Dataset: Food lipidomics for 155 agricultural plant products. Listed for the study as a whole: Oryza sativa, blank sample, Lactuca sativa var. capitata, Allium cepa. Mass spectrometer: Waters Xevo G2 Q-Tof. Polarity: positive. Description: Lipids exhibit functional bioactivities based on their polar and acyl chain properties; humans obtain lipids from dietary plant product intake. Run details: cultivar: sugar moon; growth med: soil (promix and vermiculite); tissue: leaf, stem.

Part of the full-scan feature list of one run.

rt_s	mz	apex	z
550	790.754	1.2e3	-
550	750.772	4.8e2	-
550	891.834	4.0e2	-
550	156.138	4.0e2	-
550	864.800	3.8e2	-
551	712.682	6.1e2	-
551	536.444	1.5e3	-
551	688.492	9.4e2	-
551	828.747	5.4e2	-
551	167.034	4.2e2	-
551	852.808	3.8e2	-
551	716.513	3.3e2	-
551	714.514	3.2e2	-
551	758.576	4.8e2	-
551	903.828	8.5e2	-
551	969.867	6.9e2	-
551	171.148	6.3e2	-
551	945.877	6.0e2	-
551	693.457	5.0e2	-
551	714.527	4.2e2	-
551	158.154	3.4e2	-
551	1070.735	3.2e2	-
552	409.379	1.5e3	-
552	829.782	1.3e3	-
552	1352.380	1.2e3	1
552	712.490	6.1e2	-
552	790.722	5.4e2	-
552	395.369	5.3e2	-
552	850.782	3.4e2	-
552	869.798	3.2e2	-
552	870.800	7.4e2	-
552	1035.920	6.4e2	-
552	129.104	4.7e2	-
552	338.346	3.8e2	-
552	1006.920	3.7e2	-
552	790.746	1.3e3	-
552	981.871	6.4e2	-
552	738.710	3.8e2	-
552	680.626	3.6e2	-
552	895.539	3.2e2	-
552	1019.887	1.2e3	-
552	970.879	1.2e3	-
552	1006.869	8.2e2	-
552	1353.340	7.3e2	-
552	675.600	6.8e2	-
552	125.107	6.6e2	-
552	748.618	6.4e2	-
552	738.725	3.9e2	-
552	1069.716	3.9e2	-
553	111.091	9.6e2	-
553	871.828	7.1e2	-
553	675.613	4.9e2	-
553	170.129	1.1e3	-
553	791.741	4.7e2	-
553	706.640	4.5e2	-
553	427.382	3.9e2	-
553	1019.847	3.7e2	-
553	890.812	3.3e2	-
553	171.153	3.3e2	-
553	536.436	1.5e3	-
553	114.091	8.5e2	-
553	1049.906	5.3e2	-
553	199.170	4.8e2	-
553	710.468	4.4e2	-
553	1067.733	3.9e2	-
554	692.633	1.5e3	-
554	183.152	6.0e2	-
554	831.774	3.5e2	-
554	118.087	6.7e2	-
554	207.160	5.5e2	-
554	1049.858	5.0e2	-
554	782.580	3.9e2	-
555	1020.859	1.5e3	-
555	848.756	7.2e2	1
555	894.544	5.6e2	-
555	139.124	4.3e2	-
555	1072.915	4.2e2	-
555	997.796	9.3e2	-
555	830.790	7.3e2	-
555	999.791	4.0e2	-
555	1064.891	3.8e2	-
555	1048.851	3.2e2	-
556	998.807	1.5e3	-
556	852.799	1.4e3	1
556	748.606	1.3e3	-
556	1062.897	1.0e3	-
556	1109.923	7.1e2	-
556	1292.409	6.7e2	-
556	1023.910	6.3e2	-
556	151.120	3.3e2	-
556	1085.709	3.2e2	-
557	872.582	9.5e2	-
557	1072.886	5.7e2	-
557	1081.733	5.1e2	-
557	1051.917	4.5e2	-
557	137.106	3.9e2	-
557	1063.916	3.7e2	-
557	1050.928	3.5e2	-
558	1084.723	6.7e2	-
558	1122.947	5.7e2	1
558	1081.709	1.1e3	1
558	1007.870	4.8e2	-
559	1062.875	1.1e3	-
559	1108.935	9.2e2	-
559	1071.899	4.2e2	-
559	780.551	3.5e2	-
559	167.035	3.2e2	-
559	954.854	1.6e3	1
559	1083.717	1.2e3	1
559	871.550	7.1e2	-
559	829.705	6.2e2	-
559	792.558	4.4e2	-
559	890.791	3.5e2	-
559	707.653	3.4e2	-
560	955.873	8.2e2	-
560	920.853	5.6e2	-
560	1019.868	5.6e2	-
560	156.139	3.8e2	-
560	688.506	7.9e2	-
560	714.506	7.6e2	-
560	895.536	7.4e2	-
560	871.587	7.2e2	-
561	431.354	1.4e3	-
561	749.609	5.8e2	-
561	409.386	4.3e2	-
561	894.551	4.1e2	-
561	392.277	3.6e2	-
562	830.714	1.4e3	-
562	537.431	5.4e2	-
562	1018.855	3.2e2	-
562	423.399	5.7e2	-
562	738.710	5.5e2	-
562	758.565	4.9e2	-
562	398.387	4.6e2	-
562	155.121	4.4e2	-
563	721.667	3.7e2	-
563	784.574	3.7e2	-
563	778.548	3.2e2	-
564	395.366	5.3e2	-
564	397.380	1.3e3	-
564	907.509	5.8e2	-
564	537.449	3.9e2	-
564	190.959	9.4e2	-
564	183.147	8.8e2	-
564	720.672	7.4e2	-
564	736.688	5.8e2	-
564	908.629	4.2e2	-
564	691.499	3.9e2	-
564	689.506	3.5e2	-
565	909.651	5.0e2	-
565	696.663	4.7e2	-
565	907.526	4.3e2	1
565	137.108	3.3e2	-
565	156.141	3.3e2	-
565	546.508	9.9e2	-
565	397.384	9.7e2	-
565	139.122	6.3e2	-
565	1081.717	6.2e2	-
565	562.538	4.7e2	-
565	766.646	3.6e2	-
565	906.830	1.3e3	-
565	861.800	5.5e2	-
565	823.725	4.0e2	-
565	728.701	3.8e2	-
565	177.055	3.4e2	-
565	860.808	1.4e3	-
565	546.516	1.2e3	1
565	149.932	1.1e3	-
565	398.382	4.8e2	-
565	931.864	4.5e2	-
565	833.785	3.8e2	-
565	727.706	3.5e2	-
566	893.543	1.3e3	-
566	188.959	1.3e3	-
566	947.863	8.5e2	1
566	142.123	4.3e2	-
566	301.212	3.6e2	-
566	820.769	1.4e3	-
566	781.570	4.7e2	-
566	845.788	4.2e2	-
566	844.780	3.7e2	-
566	906.853	1.5e3	-
566	688.479	1.2e3	-
566	151.123	5.9e2	-
566	392.286	4.9e2	-
566	861.816	4.6e2	-
566	838.791	4.6e2	-
566	892.527	3.6e2	-
566	823.739	3.5e2	-
566	784.589	3.5e2	-
566	846.803	1.0e3	-
566	149.024	1.0e3	-
566	895.540	5.4e2	-
567	946.869	1.5e3	-
567	726.704	1.5e3	-
567	820.792	6.7e2	-
567	866.815	5.0e2	-
567	395.366	4.6e2	-
567	199.168	3.7e2	-
567	338.344	3.7e2	-
